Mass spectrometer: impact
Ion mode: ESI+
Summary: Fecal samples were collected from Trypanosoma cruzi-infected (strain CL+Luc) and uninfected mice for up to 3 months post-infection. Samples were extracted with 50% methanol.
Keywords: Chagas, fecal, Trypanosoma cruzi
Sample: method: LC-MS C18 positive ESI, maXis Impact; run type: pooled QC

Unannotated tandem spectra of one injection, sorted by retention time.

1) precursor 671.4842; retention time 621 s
- 668.4613, 100
- 668.1202, 38
- 117.0948, 36
- 447.2904, 35
- 668.7863, 35
- 668.9821, 33
- 669.4771, 31
- 175.1371, 27
- 621.4205, 26
- 637.4088, 25
- 475.3097, 24
- 388.2474, 24
- 463.2879, 23
- 417.2685, 23
- 563.3763, 21
- 389.2546, 21
- 533.3443, 19
- 186.1274, 19
- 579.3719, 19
- 549.3643, 17
- 505.3342, 17
- 446.7895, 17
- 157.1280, 16
- 409.2711, 16
- 475.8155, 15
- 446.2876, 15
- 87.0492, 15
- 375.2422, 15
- 669.9778, 15
- 233.1779, 15
- 115.0778, 14

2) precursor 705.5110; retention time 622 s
- 702.4738, 100
- 702.1409, 83
- 702.8072, 68
- 703.1386, 39
- 703.4746, 26
- 687.4738, 10
- 703.8029, 8
- 687.8035, 7
- 703.5345, 6
- 141.1677, 5
- 702.3898, 5
- 475.2908, 4
- 175.1379, 4
- 85.1093, 4
- 132.1055, 4
- 89.0630, 4
- 99.1211, 3
- 628.9260, 3
- 99.0841, 3
- 417.2459, 3
- 563.3745, 3

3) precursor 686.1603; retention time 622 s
- 683.4819, 100
- 683.9857, 97
- 684.4841, 40
- 682.7870, 19
- 683.1260, 18
- 683.7975, 7
- 447.2928, 7
- 177.1151, 6
- 682.4625, 6
- 389.2529, 6
- 621.4208, 5
- 681.4415, 5
- 410.2588, 5
- 133.0896, 5
- 351.2261, 4
- 507.3170, 4
- 175.1388, 4
- 117.0945, 4
- 409.2712, 4
- 563.3712, 4
- 439.2811, 4
- 468.8091, 4
- 186.1290, 4
- 505.3391, 4
- 497.3214, 4
- 467.3107, 3
- 679.4594, 3
- 468.2997, 3
- 438.2917, 3
- 439.7789, 3
- 555.3636, 3
- 313.2026, 3
- 683.3705, 3

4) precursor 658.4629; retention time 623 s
- 654.9671, 100
- 655.4655, 84
- 117.0948, 26
- 389.2534, 26
- 505.3368, 25
- 482.3162, 24
- 447.2928, 24
- 655.9666, 23
- 424.2801, 22
- 175.1364, 19
- 621.4130, 18
- 651.4288, 18
- 453.2959, 17
- 563.3747, 15
- 99.0847, 15
- 511.3389, 14
- 361.2235, 14
- 157.1259, 14
- 656.4739, 13
- 331.2158, 12
- 654.4564, 12
- 89.0653, 12
- 357.2299, 12
- 419.2596, 12
- 429.2875, 11
- 108.0901, 11
- 467.8111, 11

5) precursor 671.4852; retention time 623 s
- 668.4571, 100
- 668.9747, 76
- 668.1138, 60
- 668.7865, 49
- 389.2574, 36
- 117.0960, 36
- 371.2423, 35
- 621.4200, 34
- 463.2859, 34
- 405.2484, 33
- 447.2958, 32
- 409.2695, 31
- 563.3782, 30
- 446.2871, 28
- 504.3338, 28
- 388.2422, 26
- 669.1215, 25
- 186.1273, 24
- 175.1363, 23
- 669.4611, 23
- 417.2661, 22
- 133.0921, 22
- 448.2943, 21
- 505.3371, 21
- 467.3060, 20
- 89.0646, 19
- 446.7886, 19
- 504.8306, 19
- 489.3192, 18
- 533.3492, 17
- 177.1176, 17
- 233.1794, 17

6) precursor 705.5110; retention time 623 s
- 702.4733, 100
- 702.8109, 59
- 702.1364, 44
- 703.1420, 37
- 703.4720, 13
- 141.1655, 9
- 687.4592, 8
- 85.1064, 8
- 117.0960, 7
- 687.7932, 6
- 279.2086, 5
- 86.1068, 5
- 683.1248, 5
- 702.7350, 5
- 682.8008, 4
- 99.1218, 4
- 702.4080, 4
- 175.1375, 4
- 387.2328, 4
- 688.4561, 4

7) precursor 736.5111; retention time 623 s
- 734.5181, 100
- 115.0799, 12
- 117.0946, 12
- 175.1352, 11
- 173.0987, 8
- 734.9489, 8
- 439.2783, 8
- 687.4514, 8
- 637.4153, 7
- 533.3398, 7
- 496.8404, 6
- 447.2972, 6
- 460.3079, 6
- 389.2466, 6
- 705.4765, 6
- 709.4613, 6
- 133.0911, 5
- 599.3851, 5
- 177.1151, 5
- 449.2770, 5
- 712.1425, 5
- 161.1230, 5
- 402.2599, 5
- 695.4487, 5
- 732.8329, 5
- 419.2656, 5
- 489.3094, 5
- 424.2717, 5
- 549.3617, 4

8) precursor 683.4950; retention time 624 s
- 658.4466, 100
- 117.0943, 75
- 447.2932, 52
- 658.1192, 50
- 680.4584, 48
- 563.3815, 45
- 681.4302, 45
- 438.2911, 44
- 658.7779, 37
- 257.2511, 35
- 468.2962, 34
- 389.2538, 33
- 621.4225, 32
- 177.1135, 31
- 175.1411, 31
- 233.1768, 31
- 597.9523, 29
- 439.2780, 29
- 505.3337, 27
- 526.3419, 26
- 85.1034, 26
- 255.1666, 25
- 157.1063, 25
- 497.3209, 25
- 133.0882, 24
- 431.2582, 24
- 679.4643, 24

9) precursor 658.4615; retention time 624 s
- 654.9626, 100
- 655.4709, 96
- 117.0951, 64
- 395.2548, 62
- 453.7973, 55
- 175.1372, 54
- 447.2931, 53
- 389.2468, 47
- 563.3746, 47
- 651.4243, 45
- 482.3166, 44
- 564.3765, 41
- 419.2575, 40
- 505.3356, 37
- 99.0865, 35
- 535.3532, 35
- 511.8399, 35
- 233.1789, 34
- 157.1287, 32
- 621.4105, 30
- 361.2242, 30
- 380.2523, 30
- 395.7555, 29

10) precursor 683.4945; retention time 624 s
- 658.1149, 100
- 658.4488, 100
- 117.0957, 57
- 133.0882, 56
- 680.4573, 53
- 141.1707, 51
- 658.7755, 49
- 659.4580, 40
- 621.4242, 38
- 389.2482, 37
- 409.2697, 37
- 526.3367, 34
- 447.3024, 32
- 505.3224, 31
- 681.4302, 31
- 438.2903, 29
- 489.3140, 27
- 430.2751, 27
- 555.3575, 27
- 410.7625, 26
- 467.3074, 26
- 199.0964, 25
- 286.2156, 25
- 89.0644, 24
- 563.3723, 24

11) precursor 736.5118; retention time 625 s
- 734.5181, 100
- 447.2962, 13
- 117.0938, 11
- 563.3746, 7
- 233.1759, 7
- 99.0831, 7
- 599.3959, 6
- 157.1255, 6
- 186.1308, 6
- 133.0886, 6
- 549.3682, 6
- 621.4115, 6
- 725.4755, 6
- 512.3257, 5
- 219.1641, 5
- 405.2517, 5
- 151.0888, 5
- 497.3229, 5
- 723.4554, 5
- 454.7836, 5
- 460.3044, 5
- 454.2859, 5
- 425.2616, 4
- 461.2954, 4
- 705.4999, 4
- 679.4549, 4
- 705.9993, 4
- 734.0255, 4

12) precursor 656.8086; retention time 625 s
- 653.7751, 100
- 654.4583, 99
- 653.4415, 72
- 654.9623, 65
- 117.0953, 48
- 447.2922, 46
- 621.4183, 39
- 654.1168, 34
- 651.4266, 32
- 424.2720, 32
- 389.2546, 29
- 505.3413, 28
- 511.3369, 28
- 157.1284, 27
- 366.2336, 25
- 477.3015, 24
- 482.3283, 22
- 233.1776, 22
- 453.2976, 20
- 361.2228, 20
- 175.1370, 19
- 313.2006, 17
- 438.2870, 17
- 395.2535, 17
- 419.2509, 17
- 535.3414, 17
- 273.1870, 17

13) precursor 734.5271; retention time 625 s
- 734.5171, 100
- 731.4847, 30
- 731.8257, 18
- 732.1579, 18
- 730.8221, 11
- 175.1366, 11
- 117.0950, 11
- 731.1501, 11
- 363.2039, 8
- 157.1273, 7
- 87.0500, 7
- 447.2953, 7
- 433.2816, 7
- 483.3091, 7
- 233.1796, 7
- 732.5013, 6
- 621.4147, 6
- 563.3759, 5
- 389.2513, 5
- 133.0879, 5
- 731.4038, 5
- 186.1291, 5
- 705.5001, 5
- 380.2471, 4
- 732.8221, 4
- 561.3577, 4
- 197.1176, 4
- 338.2015, 4
- 177.1212, 4
- 483.8125, 4
- 505.3293, 4
- 595.3638, 4

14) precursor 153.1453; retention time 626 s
- 153.1427, 100
- 96.0864, 12
- 111.0959, 8
- 125.1113, 8
- 137.1090, 3
- 98.0891, 2

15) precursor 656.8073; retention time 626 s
- 654.4619, 100
- 653.7776, 77
- 654.1121, 66
- 654.9691, 66
- 117.0962, 59
- 653.4474, 58
- 447.2958, 34
- 563.3738, 32
- 389.2503, 30
- 409.2691, 29
- 505.3390, 29
- 453.2935, 28
- 535.3459, 28
- 482.3203, 27
- 380.2538, 27
- 651.4327, 24
- 467.3138, 23
- 157.1073, 21
- 419.2632, 20
- 621.4262, 20
- 186.1278, 20
- 99.0856, 19
- 477.3065, 19
- 342.2267, 19
- 366.2317, 19
- 157.1255, 19
- 424.2777, 18
- 549.3614, 18

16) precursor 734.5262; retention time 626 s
- 734.5173, 100
- 731.4836, 19
- 732.1612, 19
- 117.0943, 16
- 731.8271, 15
- 731.1566, 14
- 133.0910, 11
- 732.4930, 10
- 186.1270, 8
- 447.2950, 8
- 505.3331, 8
- 512.3256, 7
- 563.3734, 7
- 454.2841, 7
- 438.2961, 7
- 313.2009, 6
- 409.2670, 6
- 144.0815, 6
- 621.4212, 6
- 99.0858, 5
- 157.1254, 5
- 570.3710, 5
- 173.0996, 5
- 421.2417, 5
- 653.4151, 5
- 712.4534, 5
- 85.1027, 5
- 425.2674, 4
- 363.2090, 4
- 215.1533, 4
- 730.8247, 4
- 483.3051, 4
- 496.3324, 4
- 390.2570, 4
- 177.1193, 4
- 375.2435, 4

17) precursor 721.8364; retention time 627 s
- 719.5129, 100
- 720.0145, 94
- 548.3579, 47
- 461.2926, 42
- 117.0950, 38
- 99.0858, 36
- 157.1269, 34
- 431.2829, 34
- 133.0883, 33
- 151.0861, 32
- 563.3804, 32
- 665.4561, 31
- 433.2781, 30
- 505.3340, 30
- 651.4401, 30
- 519.3370, 30
- 424.2750, 29
- 449.2709, 29
- 461.7929, 27
- 490.3068, 27
- 446.2845, 26
- 702.1441, 25
- 108.0902, 24
- 81.0367, 24
- 380.2497, 24
- 430.2805, 24
- 89.0647, 24
- 511.3393, 23
- 438.7883, 23
- 549.3669, 23

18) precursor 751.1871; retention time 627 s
- 749.5269, 100
- 711.9608, 76
- 505.3218, 75
- 748.5363, 72
- 447.2986, 62
- 621.4189, 61
- 679.4631, 60
- 737.5065, 57
- 389.2393, 52
- 117.0961, 50
- 141.1688, 49
- 175.1366, 49
- 749.0325, 48
- 349.1826, 46
- 447.7750, 40
- 563.3654, 40
- 525.3508, 40
- 331.1989, 35
- 438.2854, 35
- 99.0845, 33
- 476.2997, 33
- 736.1614, 32
- 483.3153, 31
- 389.7436, 30
- 722.4789, 30
- 563.8658, 29
- 581.3531, 28
- 418.7579, 27
- 592.3821, 27
- 680.4644, 27
- 186.1285, 27
- 195.1172, 27
- 735.5224, 26

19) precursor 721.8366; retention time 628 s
- 719.5070, 100
- 720.0123, 76
- 175.1356, 43
- 117.0959, 39
- 461.2991, 38
- 151.0910, 33
- 438.2917, 31
- 519.3304, 31
- 377.2169, 31
- 157.1277, 29
- 447.2953, 28
- 409.2671, 27
- 99.0859, 26
- 461.7926, 25
- 497.3293, 24
- 679.4624, 23
- 432.2756, 23
- 621.4192, 23
- 157.1055, 22
- 389.2556, 21
- 133.0913, 20
- 563.3807, 20
- 433.2786, 20
- 115.0819, 19
- 445.2814, 19
- 635.4109, 18
- 577.3694, 18
- 176.1396, 18
- 255.1642, 18
- 239.1506, 17
- 702.8278, 17
- 607.4003, 17

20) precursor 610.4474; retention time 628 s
- 117.0944, 100
- 607.4042, 92
- 608.7000, 70
- 505.3385, 68

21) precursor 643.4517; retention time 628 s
- 639.9583, 100
- 640.4606, 55
- 117.0936, 53
- 640.9615, 49
- 505.3354, 43
- 563.3826, 32
- 313.2011, 32
- 435.3104, 28
- 621.4182, 27
- 389.2533, 26
- 447.2944, 26
- 547.3699, 25
- 375.2335, 24
- 641.4631, 24
- 640.4136, 23
- 460.3047, 23
- 115.0792, 21
- 402.2698, 21
- 380.2462, 20
- 433.2838, 20
- 461.3008, 19
- 390.2644, 19
- 371.2352, 18
- 108.0897, 17
- 610.9404, 17
- 133.0901, 16
- 431.2834, 16
- 219.1650, 15
- 624.4224, 15

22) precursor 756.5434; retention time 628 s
- 736.8311, 100
- 736.1547, 93
- 736.5040, 72
- 711.9503, 51
- 737.5135, 37
- 707.1384, 35
- 85.1048, 34
- 226.9515, 32
- 117.0949, 27
- 702.4788, 26

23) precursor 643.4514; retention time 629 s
- 639.9575, 100
- 640.4521, 59
- 175.1358, 47
- 117.0933, 42
- 640.9602, 41
- 447.2896, 27
- 434.2814, 26
- 375.2363, 26
- 331.2099, 26
- 431.2816, 24
- 435.3095, 24
- 505.3354, 24
- 525.8542, 24
- 607.4018, 24
- 621.4142, 23
- 409.2756, 22
- 219.1653, 22
- 389.2534, 22
- 517.3443, 20
- 433.2719, 20
- 99.0836, 19
- 610.9384, 19
- 563.3682, 18
- 402.2542, 17
- 491.3168, 16
- 641.9350, 15

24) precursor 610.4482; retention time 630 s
- 607.3890, 100
- 141.1696, 98
- 117.0922, 90
- 409.2670, 69
- 608.4220, 69
- 89.0673, 63

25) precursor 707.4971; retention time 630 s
- 705.4957, 100
- 447.2895, 11
- 389.2559, 10
- 497.3185, 9
- 117.0935, 9
- 381.2299, 9
- 409.2712, 9
- 157.1251, 9
- 705.7779, 8
- 467.3106, 8
- 563.3706, 8
- 186.1268, 8
- 621.4091, 8
- 491.3189, 7
- 681.4396, 7
- 158.0969, 7
- 433.2702, 7
- 177.1146, 7
- 402.2613, 7
- 679.4570, 7
- 99.0830, 7
- 380.2454, 7
- 410.2609, 6
- 439.2786, 6
- 651.4258, 6
- 175.1395, 6
- 439.7780, 6
- 446.2788, 6
- 468.8005, 6

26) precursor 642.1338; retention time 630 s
- 639.4552, 100
- 639.9589, 72
- 639.0986, 39
- 640.4664, 29
- 638.7654, 24
- 505.3348, 19
- 389.2491, 17
- 431.2812, 16
- 447.2947, 16
- 117.0954, 14
- 460.3046, 13
- 435.3130, 12
- 621.4212, 11
- 179.1196, 10
- 313.1998, 10
- 639.7614, 10
- 175.1360, 10
- 491.3325, 10
- 549.3595, 9
- 506.3358, 9
- 607.4079, 9
- 467.3127, 9
- 438.2861, 9
- 496.3265, 9
- 563.3722, 9
- 489.3213, 9
- 186.1292, 8
- 640.0994, 8

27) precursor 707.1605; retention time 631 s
- 705.4990, 100
- 117.0952, 28
- 621.4222, 27
- 389.2516, 24
- 410.2558, 23
- 439.2764, 22
- 175.1368, 21
- 115.0797, 19
- 438.2934, 19
- 563.3743, 18
- 679.4710, 18
- 157.1255, 18
- 681.4385, 17
- 233.1789, 16
- 468.2951, 16
- 623.3934, 15
- 449.2698, 15
- 526.3497, 15
- 380.2506, 14
- 99.0860, 13
- 177.1159, 13
- 497.3204, 13
- 505.3262, 13
- 401.2441, 13
- 566.3580, 12
- 680.4665, 12
- 467.3091, 12
- 375.2394, 11
- 447.2947, 11
- 381.2429, 11

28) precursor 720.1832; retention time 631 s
- 717.1500, 100
- 716.8114, 88
- 717.4879, 86
- 117.0952, 51
- 432.2703, 38
- 716.4769, 38
- 151.0879, 38
- 621.4127, 36
- 175.1399, 35
- 447.2951, 35
- 186.1285, 33
- 389.2589, 32
- 505.3377, 32
- 490.3175, 30
- 99.0846, 29
- 467.3085, 29
- 548.3533, 28
- 519.3313, 28
- 609.3855, 27
- 133.0928, 27
- 461.2938, 26
- 377.2191, 23
- 380.2522, 23
- 606.3937, 21
- 374.2288, 20
- 679.4734, 20
- 403.2486, 20
- 519.8281, 19
- 548.8574, 19
- 157.1074, 18
- 643.4401, 17
- 233.1821, 17
- 403.7513, 17

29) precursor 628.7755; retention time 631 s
- 505.3378, 100
- 117.0946, 77
- 175.1353, 76
- 389.2527, 66
- 438.7957, 62
- 371.2463, 62
- 563.3709, 55
- 621.4128, 55
- 99.0856, 55
- 467.3133, 53
- 157.1250, 52
- 447.2969, 52
- 186.1274, 51
- 331.2131, 50
- 625.9515, 49
- 108.0905, 46
- 564.3760, 45
- 409.2695, 40
- 625.4562, 37
- 157.1056, 35
- 554.3743, 35
- 626.4290, 34
- 380.7481, 32
- 467.8100, 32
- 496.3286, 32
- 380.2454, 30
- 504.3295, 30
- 487.3312, 30

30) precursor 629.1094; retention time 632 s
- 447.2953, 100
- 621.4152, 93
- 117.0958, 87
- 389.2517, 77
- 438.2911, 65
- 175.1374, 60
- 371.2476, 53
- 563.3719, 52
- 380.2415, 46
- 505.3260, 46
- 157.1082, 41
- 387.2365, 37
- 525.3601, 35
- 351.2345, 35
- 409.2690, 33
- 545.3661, 33
- 313.2000, 32
- 467.3204, 32
- 627.5149, 32
- 496.3413, 31
- 438.7883, 28
- 467.8121, 26
- 108.0900, 26

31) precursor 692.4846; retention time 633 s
- 690.4939, 100
- 117.0969, 24
- 621.4207, 20
- 563.3746, 18
- 175.1359, 17
- 388.2459, 16
- 438.2870, 15
- 505.3406, 15
- 447.2939, 15
- 446.2892, 14
- 409.2683, 13
- 689.5261, 12
- 115.0813, 12
- 99.0845, 12
- 389.2486, 11
- 347.2017, 11
- 475.3117, 11
- 431.2839, 11
- 313.2008, 10
- 679.4604, 10
- 361.2224, 10
- 448.2886, 10
- 661.4617, 10
- 380.2407, 9
- 504.3312, 9
- 417.2661, 9
- 677.4457, 9
- 233.1760, 9
- 165.1036, 8

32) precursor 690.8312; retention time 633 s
- 687.8010, 100
- 117.0954, 88
- 175.1371, 68
- 447.2926, 55
- 687.4510, 52
- 505.3392, 46
- 621.4174, 45
- 533.3449, 44
- 446.7893, 42
- 688.4695, 41
- 679.4698, 39
- 389.2509, 37
- 405.2456, 36
- 409.2662, 33
- 475.8096, 32
- 446.2839, 31
- 417.2619, 31
- 157.1283, 30
- 688.1266, 30
- 115.0816, 30
- 108.0916, 30
- 475.3099, 29
- 504.3249, 29
- 637.4202, 29
- 563.3783, 26
- 521.3345, 25
- 99.0864, 24
- 233.1777, 24
- 179.1210, 24
- 359.2199, 23
- 331.2129, 23

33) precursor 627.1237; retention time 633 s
- 624.4402, 100
- 447.2919, 79
- 389.2524, 71
- 624.0867, 52
- 563.3741, 47
- 505.3318, 46
- 409.2719, 39
- 175.1373, 33
- 117.0958, 32
- 380.2481, 32
- 621.4177, 31
- 438.2874, 29
- 624.0351, 29
- 624.9620, 28
- 331.2116, 27
- 506.3371, 27
- 313.1955, 26
- 115.0806, 25
- 625.4249, 24
- 624.7679, 23
- 438.7976, 21
- 215.1493, 20
- 625.0834, 20
- 622.4132, 20
- 487.3276, 20
- 496.3347, 20
- 157.1287, 18
- 351.2303, 18
- 467.3152, 18
- 371.2410, 17

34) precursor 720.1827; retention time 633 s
- 716.8138, 100
- 717.1443, 96
- 717.4796, 79
- 717.8218, 64
- 117.0946, 49
- 175.1388, 30
- 389.2601, 30
- 716.4843, 29
- 215.1490, 28
- 157.1237, 22
- 447.2940, 22
- 374.2328, 22
- 133.0887, 22
- 490.2979, 21
- 505.3443, 20
- 667.4273, 20
- 563.3800, 19
- 606.3953, 18
- 461.2984, 18
- 718.1462, 18
- 151.0878, 18
- 692.1306, 18

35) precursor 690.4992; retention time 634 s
- 690.4896, 100
- 687.7980, 30
- 687.4657, 28
- 447.2921, 28
- 117.0952, 24
- 688.1425, 23
- 505.3324, 18
- 504.3341, 16
- 405.2518, 16
- 679.4605, 15
- 438.2884, 15
- 621.4160, 13
- 417.2661, 13
- 99.0854, 13
- 389.2546, 13
- 563.3693, 12
- 446.2865, 12
- 409.2709, 11
- 313.2020, 11
- 688.4652, 10
- 380.2480, 10
- 175.1341, 10
- 371.2404, 10
- 533.3466, 10
- 686.7936, 10
- 147.1063, 9
- 637.4134, 9
- 115.0827, 8
- 438.7892, 8
- 249.1716, 8
- 475.3091, 8
- 133.0892, 8

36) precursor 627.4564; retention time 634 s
- 624.4435, 100
- 389.2549, 87
- 447.2953, 69
- 313.1997, 49
- 563.3773, 46
- 621.4236, 44
- 505.3363, 43
- 624.0908, 40
- 438.2900, 40
- 624.9500, 39
- 117.0946, 37
- 380.2434, 31
- 175.1380, 30
- 409.2763, 30
- 625.0933, 28
- 625.4406, 27
- 371.2431, 26
- 525.8582, 26
- 380.7486, 22
- 467.3141, 22
- 622.4297, 22
- 438.7942, 21
- 342.2311, 21
- 331.2141, 21
- 409.7755, 21
- 467.8155, 20
- 390.2566, 19
- 525.3509, 19
- 496.3312, 19
- 583.8875, 17

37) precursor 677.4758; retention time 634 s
- 675.4882, 100
- 117.0946, 83
- 108.0912, 72
- 175.1414, 66
- 505.3347, 55
- 621.4175, 50
- 593.3914, 48
- 424.2729, 46
- 453.2953, 45
- 447.2945, 44
- 563.3749, 44
- 395.2574, 40
- 157.1265, 39
- 389.2461, 39
- 511.3271, 37
- 569.3768, 34
- 540.3572, 34
- 438.2890, 32
- 99.0840, 31
- 675.1926, 29
- 448.2864, 28
- 459.3015, 28
- 651.4230, 28
- 467.3008, 27

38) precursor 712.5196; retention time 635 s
- 692.1378, 100
- 692.4717, 86
- 692.8054, 53
- 141.1675, 22
- 693.1316, 18
- 235.1876, 16
- 85.1070, 16
- 431.2610, 14
- 709.4339, 14

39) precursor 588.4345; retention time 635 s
- 588.4242, 100
- 588.9233, 56
- 587.4491, 7
- 587.5472, 4
- 587.3731, 3

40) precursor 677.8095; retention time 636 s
- 117.0968, 100
- 675.9881, 97
- 675.4892, 94
- 424.2758, 79
- 511.3397, 78
- 389.2551, 73
- 447.2959, 73
- 453.2963, 57
- 366.2357, 56
- 175.1359, 56
- 621.4136, 54
- 157.1263, 53
- 395.2544, 51
- 419.2718, 46
- 535.3488, 43
- 371.2375, 39
- 409.2720, 38
- 505.3329, 38
- 438.2865, 37
- 453.7933, 36
- 186.1265, 35
- 496.8437, 35
- 629.4381, 35
- 496.3278, 34
- 373.2501, 34
- 380.2472, 34
- 563.3724, 33
- 361.2254, 29
- 81.0360, 29
- 395.7530, 28
